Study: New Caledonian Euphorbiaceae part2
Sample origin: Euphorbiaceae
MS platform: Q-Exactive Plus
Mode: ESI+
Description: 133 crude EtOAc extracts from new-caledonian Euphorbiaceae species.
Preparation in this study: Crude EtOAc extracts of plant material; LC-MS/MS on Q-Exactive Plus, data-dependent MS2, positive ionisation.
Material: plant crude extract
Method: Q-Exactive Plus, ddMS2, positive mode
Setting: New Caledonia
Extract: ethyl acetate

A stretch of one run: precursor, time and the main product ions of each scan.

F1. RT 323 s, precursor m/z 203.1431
84.9601 | 14; 95.0859 | 11; 105.0702 | 21; 119.0857 | 12; 143.0855 | 90; 147.1168 | 21; 157.1010 | 27; 159.1167 | 15; 185.1324 | 37; 203.1430 | 100

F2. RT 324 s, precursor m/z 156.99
74.9381 | 30; 78.9976 | 9; 92.9485 | 9; 97.0080 | 15; 106.9922 | 49; 115.9643 | 100; 125.0026 | 54; 133.9747 | 19

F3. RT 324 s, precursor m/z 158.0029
55.9351 | 9; 74.9380 | 15; 76.9334 | 9; 78.9975 | 16; 97.0079 | 31; 106.9922 | 95; 115.9642 | 42; 117.9596 | 29; 125.0025 | 100; 128.9507 | 12

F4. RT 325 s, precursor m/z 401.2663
80.0234 | 13; 93.0700 | 5; 95.0863 | 6; 112.9673 | 7; 152.9512 | 19; 165.0885 | 6; 245.1507 | 22; 285.1822 | 100; 286.1857 | 5; 401.2657 | 28

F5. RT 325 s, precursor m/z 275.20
81.0703 | 45; 91.0547 | 44; 105.0701 | 90; 107.0857 | 37; 119.0856 | 74; 133.1011 | 93; 145.1012 | 38; 147.1168 | 82; 159.1169 | 36; 275.2001 | 100

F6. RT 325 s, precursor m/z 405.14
113.9638 | 6; 115.9642 | 100; 128.0004 | 7; 133.9745 | 19; 143.0000 | 8; 145.0156 | 16; 155.0365 | 10; 155.9952 | 10; 161.0105 | 6; 213.9310 | 14

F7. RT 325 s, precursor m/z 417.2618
217.1197 | 100; 218.1234 | 7; 367.2222 | 7; 383.2552 | 16; 385.2344 | 6

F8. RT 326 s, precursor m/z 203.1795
81.0704 | 18; 95.0859 | 94; 105.0702 | 19; 107.0858 | 100; 109.1014 | 42; 119.0857 | 15; 121.1013 | 19; 133.1012 | 21; 147.1168 | 73; 203.1794 | 97

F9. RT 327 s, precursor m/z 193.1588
81.0704 | 24; 93.0703 | 28; 107.0859 | 31; 109.0650 | 24; 109.1014 | 26; 119.0857 | 24; 133.1013 | 23; 135.1169 | 100; 175.1481 | 36; 193.1586 | 53

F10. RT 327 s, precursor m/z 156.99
74.9381 | 31; 78.9976 | 9; 92.9485 | 10; 97.0080 | 16; 106.9923 | 50; 115.9643 | 100; 125.0027 | 55; 133.9747 | 17

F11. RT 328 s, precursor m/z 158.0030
74.9381 | 18; 76.9335 | 10; 78.9975 | 17; 97.0080 | 32; 106.9922 | 91; 115.9643 | 46; 117.9597 | 31; 125.0026 | 100; 128.9508 | 12; 133.9747 | 8

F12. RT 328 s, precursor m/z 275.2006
81.0704 | 50; 91.0546 | 48; 93.0703 | 34; 95.0859 | 35; 105.0701 | 85; 107.0859 | 39; 119.0857 | 95; 133.1012 | 100; 147.1167 | 79; 275.2005 | 95

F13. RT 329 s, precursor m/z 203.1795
81.0703 | 22; 84.9602 | 24; 95.0859 | 87; 105.0702 | 22; 107.0858 | 94; 109.1014 | 44; 121.1013 | 21; 133.1012 | 26; 147.1168 | 80; 203.1794 | 100

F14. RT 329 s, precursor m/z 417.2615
80.0236 | 6; 81.0704 | 4; 98.0966 | 11; 191.1042 | 13; 217.1198 | 100; 229.1194 | 48; 261.1454 | 15; 367.2248 | 13; 383.2555 | 18; 385.2348 | 18

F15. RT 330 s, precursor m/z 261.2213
81.0704 | 54; 93.0703 | 58; 95.0859 | 79; 107.0859 | 78; 121.1012 | 100; 135.1168 | 70; 147.1166 | 58; 175.1479 | 70; 203.1789 | 72; 243.2110 | 51

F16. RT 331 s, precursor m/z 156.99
74.9381 | 31; 78.9975 | 8; 92.9485 | 9; 97.0079 | 14; 106.9922 | 45; 115.9643 | 100; 125.0026 | 47; 133.9747 | 16

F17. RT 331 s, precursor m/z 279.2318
81.0703 | 76; 93.0703 | 49; 95.0859 | 73; 107.0858 | 33; 109.1015 | 39; 119.0857 | 66; 121.1013 | 82; 135.1169 | 79; 149.0233 | 73; 175.1481 | 100

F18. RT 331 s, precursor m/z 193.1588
93.0703 | 38; 95.0859 | 31; 107.0858 | 48; 109.0651 | 100; 119.0857 | 42; 123.1170 | 31; 133.1012 | 34; 135.1168 | 90; 175.1481 | 75; 193.1587 | 85

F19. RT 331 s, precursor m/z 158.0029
55.9351 | 9; 74.9381 | 18; 76.9335 | 10; 78.9976 | 19; 97.0080 | 30; 106.9922 | 96; 115.9643 | 47; 117.9597 | 32; 125.0026 | 100; 128.9508 | 12

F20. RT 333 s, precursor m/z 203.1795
81.0704 | 31; 95.0859 | 44; 105.0702 | 35; 107.0858 | 29; 109.1014 | 37; 119.0857 | 34; 133.1012 | 41; 147.1168 | 94; 161.1324 | 28; 203.1794 | 100

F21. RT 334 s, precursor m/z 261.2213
69.0705 | 55; 81.0704 | 73; 95.0859 | 94; 107.0858 | 66; 119.0856 | 61; 121.1013 | 82; 135.1167 | 67; 147.1168 | 86; 187.1482 | 65; 203.1795 | 100

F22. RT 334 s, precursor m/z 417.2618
57.0706 | 5; 80.0237 | 12; 95.0858 | 5; 98.0969 | 5; 165.0883 | 10; 191.1045 | 14; 273.1151 | 5; 285.1821 | 100; 286.1859 | 13; 291.1249 | 5

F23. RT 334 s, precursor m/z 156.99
74.9381 | 29; 78.9975 | 8; 92.9485 | 9; 97.0079 | 15; 106.9922 | 47; 115.9643 | 100; 125.0026 | 47; 133.9746 | 18

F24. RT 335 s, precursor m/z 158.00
74.9381 | 21; 76.9335 | 11; 78.9975 | 17; 97.0079 | 32; 106.9922 | 96; 115.9643 | 54; 117.9597 | 36; 125.0026 | 100; 128.9508 | 11; 133.9746 | 9

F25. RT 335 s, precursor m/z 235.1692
57.0706 | 34; 107.0860 | 2; 123.0438 | 2; 133.1015 | 2; 159.1168 | 2; 179.1066 | 45; 180.1102 | 4; 219.1375 | 2; 235.1691 | 100

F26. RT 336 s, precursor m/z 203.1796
81.0704 | 22; 95.0860 | 48; 105.0703 | 21; 107.0859 | 37; 109.1015 | 32; 119.0858 | 20; 121.1014 | 30; 133.1013 | 26; 147.1169 | 64; 203.1796 | 100

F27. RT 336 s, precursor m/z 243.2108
95.0860 | 17; 133.1012 | 13; 145.1012 | 27; 147.1168 | 18; 159.1168 | 31; 161.1324 | 16; 173.1324 | 30; 187.1481 | 44; 201.1637 | 23; 243.2106 | 100

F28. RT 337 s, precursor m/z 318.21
80.0238 | 20; 148.0860 | 7; 165.0887 | 13; 285.1823 | 100; 286.1857 | 31

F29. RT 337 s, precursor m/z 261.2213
93.0703 | 51; 95.0858 | 56; 107.0858 | 61; 109.1014 | 89; 121.1013 | 65; 135.1168 | 62; 147.1168 | 75; 187.1482 | 49; 203.1794 | 100; 243.2106 | 67

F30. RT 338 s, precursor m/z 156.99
74.9381 | 30; 78.9975 | 6; 92.9485 | 10; 97.0080 | 12; 106.9923 | 38; 115.9643 | 100; 125.0027 | 42; 133.9747 | 18

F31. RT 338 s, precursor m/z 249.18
57.0706 | 33; 95.0860 | 4; 137.0597 | 14; 193.1222 | 100; 194.1258 | 10; 203.8814 | 5; 226.9281 | 7

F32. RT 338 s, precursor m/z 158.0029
74.9381 | 21; 76.9335 | 12; 78.9976 | 17; 97.0080 | 31; 106.9923 | 92; 115.9643 | 57; 117.9597 | 41; 125.0026 | 100; 128.9508 | 11; 133.9747 | 10

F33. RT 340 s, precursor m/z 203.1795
81.0704 | 31; 95.0859 | 49; 105.0702 | 27; 107.0858 | 39; 109.1014 | 44; 119.0857 | 23; 121.1013 | 22; 133.1012 | 30; 147.1168 | 71; 203.1794 | 100

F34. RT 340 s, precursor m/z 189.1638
81.0704 | 36; 95.0859 | 41; 105.0701 | 29; 107.0858 | 25; 109.1014 | 17; 119.0857 | 38; 133.1012 | 66; 147.1168 | 37; 161.1323 | 16; 189.1637 | 100

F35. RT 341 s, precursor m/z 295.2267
57.0706 | 42; 71.0497 | 46; 81.0703 | 51; 95.0859 | 49; 99.0444 | 100; 109.1014 | 39; 121.1014 | 52; 133.1013 | 67; 149.1324 | 47; 173.1324 | 57

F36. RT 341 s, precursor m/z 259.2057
95.0859 | 29; 119.0858 | 26; 133.1010 | 31; 145.1011 | 42; 147.1169 | 25; 159.1169 | 50; 173.1325 | 41; 201.1636 | 100; 241.1948 | 27; 259.2058 | 34

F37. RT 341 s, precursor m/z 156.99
74.9381 | 30; 78.9975 | 7; 92.9485 | 9; 97.0080 | 12; 106.9922 | 37; 115.9643 | 100; 125.0026 | 41; 133.9747 | 17

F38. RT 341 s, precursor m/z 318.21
55.0549 | 4; 80.0238 | 45; 93.0313 | 4; 109.1013 | 4; 147.0777 | 23; 165.0891 | 9; 217.1197 | 100; 218.1226 | 22; 243.1730 | 5

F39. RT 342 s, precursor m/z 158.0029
74.9381 | 24; 76.9335 | 13; 78.9975 | 18; 97.0080 | 31; 106.9922 | 94; 115.9643 | 65; 117.9597 | 42; 125.0026 | 100; 128.9509 | 11; 133.9747 | 11

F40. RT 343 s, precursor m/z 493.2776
63.9098 | 13; 137.0598 | 5; 391.2090 | 100; 392.2130 | 16; 409.2190 | 5

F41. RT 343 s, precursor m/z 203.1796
81.0704 | 22; 95.0860 | 47; 105.0702 | 30; 107.0859 | 37; 109.1015 | 36; 119.0858 | 22; 133.1013 | 24; 147.1169 | 79; 161.1324 | 20; 203.1795 | 100

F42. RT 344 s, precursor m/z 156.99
74.9381 | 30; 78.9975 | 6; 92.9485 | 9; 97.0079 | 10; 106.9922 | 31; 115.9643 | 100; 125.0026 | 35; 133.9746 | 17

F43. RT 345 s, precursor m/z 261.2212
79.0547 | 52; 81.0704 | 74; 93.0703 | 100; 95.0859 | 53; 107.0858 | 91; 121.1013 | 92; 135.1169 | 80; 149.1324 | 52; 243.2106 | 52; 261.2211 | 61

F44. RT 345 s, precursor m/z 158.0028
74.9381 | 26; 76.9335 | 15; 78.9975 | 17; 97.0080 | 29; 106.9922 | 91; 115.9643 | 71; 117.9597 | 46; 125.0026 | 100; 128.9508 | 10; 133.9747 | 11

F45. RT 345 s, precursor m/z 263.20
81.0704 | 16; 93.0703 | 11; 95.0859 | 93; 107.0858 | 23; 121.1013 | 23; 123.0806 | 100; 125.0963 | 7; 133.1012 | 7; 137.0961 | 26; 187.1480 | 14

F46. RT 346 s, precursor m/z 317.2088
60.0451 | 12; 80.0237 | 100; 109.0262 | 6; 161.0952 | 4; 162.1018 | 6; 191.1040 | 37; 217.1196 | 17; 231.1356 | 5; 243.1726 | 6; 317.2083 | 58

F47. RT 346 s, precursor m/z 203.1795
95.0859 | 48; 105.0702 | 42; 107.0858 | 28; 109.1014 | 32; 119.0856 | 29; 121.1013 | 20; 133.1012 | 35; 147.1167 | 100; 161.1324 | 24; 203.1794 | 92

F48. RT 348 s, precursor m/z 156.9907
74.9381 | 32; 78.9975 | 6; 92.9485 | 9; 97.0080 | 11; 106.9923 | 33; 115.9643 | 100; 125.0027 | 36; 133.9747 | 18

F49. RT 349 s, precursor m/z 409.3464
95.0859 | 92; 107.0858 | 61; 109.1013 | 54; 121.1014 | 76; 149.1326 | 84; 163.1481 | 50; 177.1639 | 81; 187.1481 | 44; 203.1794 | 100; 205.1585 | 65

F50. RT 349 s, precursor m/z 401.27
57.0706 | 6; 71.0861 | 5; 81.0704 | 4; 95.0860 | 5; 296.2944 | 23; 297.2981 | 100; 298.3008 | 16; 301.1776 | 5; 401.2700 | 5

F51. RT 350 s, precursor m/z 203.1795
81.0704 | 29; 95.0859 | 42; 105.0702 | 60; 107.0858 | 21; 109.1014 | 40; 119.0856 | 34; 133.1012 | 38; 147.1167 | 100; 161.1325 | 26; 203.1794 | 82

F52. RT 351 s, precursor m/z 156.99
74.9381 | 31; 78.9975 | 5; 92.9484 | 9; 97.0079 | 9; 106.9922 | 28; 115.9642 | 100; 125.0026 | 28; 133.9746 | 16

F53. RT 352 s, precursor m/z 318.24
56.9656 | 2; 61.0114 | 2; 65.8820 | 3; 65.8854 | 4; 65.8884 | 2; 81.0704 | 4; 161.0970 | 3; 199.1343 | 2; 262.1438 | 16; 318.2402 | 100

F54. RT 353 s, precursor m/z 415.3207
64.0547 | 64; 95.0858 | 90; 107.0858 | 82; 109.1013 | 81; 119.0856 | 57; 121.1014 | 100; 123.1169 | 57; 133.1012 | 44; 135.1168 | 78; 191.1788 | 42

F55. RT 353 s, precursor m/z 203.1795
81.0704 | 34; 95.0859 | 64; 105.0702 | 53; 107.0858 | 31; 109.1014 | 42; 119.0857 | 36; 133.1012 | 48; 147.1167 | 94; 161.1324 | 26; 203.1794 | 100

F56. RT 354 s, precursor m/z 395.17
98.0968 | 100; 182.1540 | 16; 311.1171 | 54

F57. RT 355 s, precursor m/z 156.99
74.9381 | 31; 78.9976 | 5; 92.9485 | 10; 97.0080 | 9; 106.9923 | 27; 115.9643 | 100; 125.0027 | 30; 133.9747 | 17

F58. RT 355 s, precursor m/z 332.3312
58.0658 | 37; 91.0547 | 100; 92.0580 | 4; 240.2685 | 61; 241.2719 | 5; 332.3309 | 66

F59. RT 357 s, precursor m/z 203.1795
81.0704 | 25; 95.0859 | 35; 105.0702 | 38; 107.0859 | 20; 109.1015 | 30; 119.0857 | 32; 133.1012 | 39; 147.1168 | 100; 161.1324 | 22; 203.1794 | 80

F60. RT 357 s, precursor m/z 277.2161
67.0549 | 75; 69.0705 | 72; 79.0548 | 67; 81.0340 | 78; 81.0704 | 82; 93.0703 | 100; 95.0496 | 65; 95.0859 | 50; 107.0858 | 65; 277.2162 | 50

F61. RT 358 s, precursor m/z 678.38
347.0957 | 7; 515.3193 | 100; 516.3226 | 54; 517.3265 | 6; 678.3752 | 74

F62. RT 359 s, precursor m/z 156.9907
74.9381 | 29; 78.9976 | 4; 92.9486 | 9; 97.0080 | 7; 106.9923 | 23; 115.9644 | 100; 125.0027 | 24; 133.9748 | 17

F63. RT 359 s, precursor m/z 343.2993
81.0704 | 60; 95.0860 | 100; 107.0859 | 44; 109.1014 | 67; 121.1014 | 48; 123.1170 | 49; 135.1169 | 45; 137.1325 | 43; 149.1324 | 35; 240.2318 | 36

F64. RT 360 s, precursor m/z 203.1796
81.0704 | 24; 95.0859 | 43; 105.0702 | 32; 107.0858 | 24; 109.1014 | 32; 119.0856 | 32; 133.1012 | 34; 147.1167 | 88; 161.1324 | 25; 203.1793 | 100

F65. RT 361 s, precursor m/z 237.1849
67.0548 | 13; 69.0705 | 12; 71.0497 | 35; 81.0703 | 10; 109.1014 | 100; 119.0858 | 17; 131.0855 | 9; 145.1011 | 46; 159.1167 | 33; 201.1635 | 9

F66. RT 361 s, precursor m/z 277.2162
67.0548 | 37; 79.0548 | 53; 81.0703 | 65; 93.0702 | 100; 95.0858 | 62; 107.0857 | 80; 109.1013 | 64; 121.1013 | 84; 135.1166 | 57; 149.1324 | 34

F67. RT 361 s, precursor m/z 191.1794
69.0705 | 36; 83.0860 | 24; 93.0703 | 34; 95.0859 | 66; 107.0858 | 79; 109.1014 | 62; 121.1013 | 84; 135.1168 | 100; 149.1323 | 25; 191.1794 | 79

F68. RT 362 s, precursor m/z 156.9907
74.9381 | 31; 78.9975 | 4; 92.9485 | 11; 97.0080 | 7; 106.9922 | 20; 115.9643 | 100; 125.0026 | 24; 133.9747 | 18

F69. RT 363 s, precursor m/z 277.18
67.0548 | 9; 79.0548 | 10; 81.0704 | 18; 93.0703 | 19; 95.0859 | 10; 107.0859 | 15; 109.1015 | 13; 111.0443 | 11; 121.1014 | 10; 137.0597 | 100

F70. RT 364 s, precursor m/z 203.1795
81.0704 | 36; 95.0859 | 49; 105.0702 | 35; 107.0858 | 27; 109.1014 | 37; 119.0857 | 33; 133.1012 | 39; 147.1167 | 100; 161.1324 | 26; 203.1793 | 93

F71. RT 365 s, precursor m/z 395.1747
98.0968 | 100; 182.1540 | 17; 311.1169 | 52; 312.1208 | 4

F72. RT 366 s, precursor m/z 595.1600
135.0440 | 17; 211.1109 | 3; 404.0904 | 2; 463.1016 | 9; 549.1225 | 3; 563.1329 | 2; 579.1269 | 3; 580.1367 | 12; 581.1387 | 2; 595.1595 | 100

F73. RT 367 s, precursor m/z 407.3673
81.0704 | 47; 95.0859 | 100; 107.0858 | 50; 109.1014 | 63; 119.0856 | 37; 121.1013 | 53; 135.1168 | 36; 149.1326 | 35; 159.1169 | 38; 161.1325 | 38

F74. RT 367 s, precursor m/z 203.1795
81.0704 | 40; 95.0860 | 50; 105.0702 | 37; 107.0859 | 24; 109.1015 | 39; 119.0857 | 32; 133.1013 | 39; 147.1168 | 100; 161.1326 | 25; 203.1795 | 92

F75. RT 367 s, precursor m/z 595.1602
133.0651 | 3; 135.0441 | 30; 403.0806 | 3; 430.0699 | 3; 463.1030 | 13; 464.1059 | 5; 549.1191 | 3; 580.1360 | 15; 581.1422 | 6; 595.1597 | 100

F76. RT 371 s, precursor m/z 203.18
81.0704 | 35; 95.0859 | 46; 105.0702 | 30; 107.0858 | 26; 109.1014 | 35; 119.0857 | 26; 133.1012 | 33; 147.1168 | 94; 161.1324 | 22; 203.1794 | 100

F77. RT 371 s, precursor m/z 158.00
74.9381 | 36; 76.9335 | 23; 78.9975 | 14; 97.0080 | 24; 102.0917 | 12; 106.9922 | 75; 115.9643 | 100; 117.9597 | 69; 125.0026 | 81; 133.9747 | 16

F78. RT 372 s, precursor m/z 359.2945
81.0703 | 92; 93.0704 | 58; 95.0858 | 92; 107.0858 | 76; 109.1015 | 56; 121.1013 | 83; 135.1166 | 53; 149.1324 | 100; 161.1326 | 67; 163.1482 | 69

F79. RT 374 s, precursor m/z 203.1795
81.0703 | 35; 84.9601 | 26; 95.0859 | 40; 105.0701 | 34; 109.1014 | 35; 119.0856 | 30; 133.1012 | 36; 147.1167 | 100; 161.1324 | 24; 203.1793 | 91

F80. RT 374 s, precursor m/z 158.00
74.9380 | 36; 76.9334 | 21; 78.9975 | 11; 92.9484 | 12; 97.0079 | 19; 106.9922 | 62; 115.9642 | 100; 117.9596 | 68; 125.0026 | 65; 133.9746 | 16

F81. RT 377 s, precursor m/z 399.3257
81.0704 | 41; 95.0859 | 100; 107.0857 | 45; 109.1015 | 48; 121.1013 | 54; 135.1168 | 56; 147.1167 | 34; 149.1323 | 46; 177.1271 | 30; 191.1792 | 66

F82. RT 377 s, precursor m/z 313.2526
81.0703 | 92; 93.0702 | 53; 95.0860 | 89; 107.0858 | 56; 109.1014 | 62; 121.1013 | 57; 145.1013 | 50; 159.1168 | 82; 295.2417 | 100; 313.2525 | 98

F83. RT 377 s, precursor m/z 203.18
81.0704 | 32; 95.0859 | 38; 105.0702 | 36; 107.0858 | 23; 109.1014 | 28; 119.0857 | 33; 133.1012 | 44; 147.1168 | 100; 161.1324 | 28; 203.1794 | 80

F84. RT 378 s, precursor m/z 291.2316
67.0549 | 36; 79.0547 | 57; 81.0703 | 59; 93.0702 | 100; 95.0858 | 45; 107.0858 | 89; 109.1015 | 25; 121.1012 | 77; 135.1167 | 74; 149.1323 | 50

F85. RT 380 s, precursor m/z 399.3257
81.0704 | 59; 95.0859 | 100; 109.1014 | 83; 121.1012 | 57; 135.1168 | 87; 147.1168 | 56; 177.1273 | 90; 191.1794 | 63; 296.2944 | 66; 381.3150 | 71

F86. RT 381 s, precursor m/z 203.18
81.0704 | 35; 84.9602 | 28; 95.0859 | 51; 105.0702 | 40; 107.0858 | 28; 109.1015 | 40; 119.0857 | 38; 133.1012 | 48; 147.1168 | 96; 203.1794 | 100

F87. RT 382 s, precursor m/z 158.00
74.9381 | 35; 76.9335 | 21; 92.9485 | 11; 97.0079 | 14; 106.9922 | 48; 115.9643 | 100; 117.9596 | 67; 125.0026 | 51; 133.9747 | 14; 135.9701 | 12

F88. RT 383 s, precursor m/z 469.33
95.0859 | 100; 109.1013 | 88; 121.1014 | 79; 133.1012 | 79; 135.1169 | 71; 147.1167 | 95; 161.1322 | 81; 179.1066 | 65; 192.1143 | 68; 469.3301 | 63

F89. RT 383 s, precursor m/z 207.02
115.9643 | 100; 123.0442 | 17; 133.9747 | 20; 137.0596 | 5; 149.0597 | 8; 151.0390 | 4; 160.0518 | 6; 161.0596 | 7; 165.0545 | 6; 189.0910 | 10

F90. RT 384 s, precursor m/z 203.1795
81.0704 | 61; 95.0859 | 34; 105.0701 | 31; 107.0858 | 24; 109.1014 | 27; 119.0857 | 25; 121.1013 | 23; 133.1012 | 32; 147.1168 | 100; 203.1794 | 83

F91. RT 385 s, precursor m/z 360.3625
58.0658 | 37; 91.0546 | 100; 268.2997 | 54; 269.3024 | 6; 360.3620 | 60

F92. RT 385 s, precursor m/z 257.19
107.0859 | 17; 115.9641 | 16; 119.0856 | 18; 121.1013 | 100; 135.0803 | 24; 157.1007 | 21; 173.1327 | 19; 199.1481 | 50; 233.9002 | 20; 257.1897 | 52

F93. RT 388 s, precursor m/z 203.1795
81.0704 | 30; 95.0859 | 39; 105.0702 | 35; 107.0858 | 23; 109.1014 | 30; 119.0857 | 37; 133.1012 | 43; 147.1168 | 100; 161.1324 | 31; 203.1794 | 79

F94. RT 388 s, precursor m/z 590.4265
57.0706 | 17; 71.0860 | 47; 85.1017 | 25; 87.0446 | 10; 89.0601 | 100; 121.0650 | 32; 133.0858 | 35; 147.0802 | 10; 165.0908 | 12; 247.2053 | 21

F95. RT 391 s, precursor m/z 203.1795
81.0704 | 30; 95.0859 | 36; 105.0702 | 31; 107.0858 | 20; 109.1014 | 32; 119.0856 | 34; 133.1012 | 40; 147.1168 | 100; 161.1324 | 24; 203.1794 | 82

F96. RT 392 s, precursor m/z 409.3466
85.0652 | 75; 95.0859 | 100; 107.0857 | 61; 109.1013 | 76; 121.1013 | 67; 135.1168 | 78; 145.1010 | 51; 161.1323 | 62; 187.1481 | 56; 191.1793 | 55

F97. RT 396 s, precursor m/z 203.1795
81.0704 | 24; 95.0859 | 46; 105.0701 | 36; 107.0858 | 29; 109.1014 | 38; 119.0856 | 37; 133.1012 | 40; 147.1167 | 100; 161.1322 | 25; 203.1794 | 83

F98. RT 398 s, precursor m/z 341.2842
81.0704 | 98; 93.0703 | 60; 95.0859 | 100; 107.0858 | 76; 109.1015 | 68; 119.0858 | 87; 121.1014 | 75; 149.1324 | 68; 159.1168 | 66; 283.2418 | 72

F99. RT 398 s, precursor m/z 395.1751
81.0703 | 5; 95.0859 | 5; 98.0968 | 100; 159.1166 | 4; 182.1539 | 15; 311.1171 | 51; 312.1194 | 5

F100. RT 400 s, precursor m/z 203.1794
81.0703 | 41; 84.9601 | 36; 95.0859 | 62; 105.0701 | 42; 109.1014 | 47; 119.0856 | 36; 133.1012 | 46; 147.1167 | 99; 161.1324 | 30; 203.1793 | 100
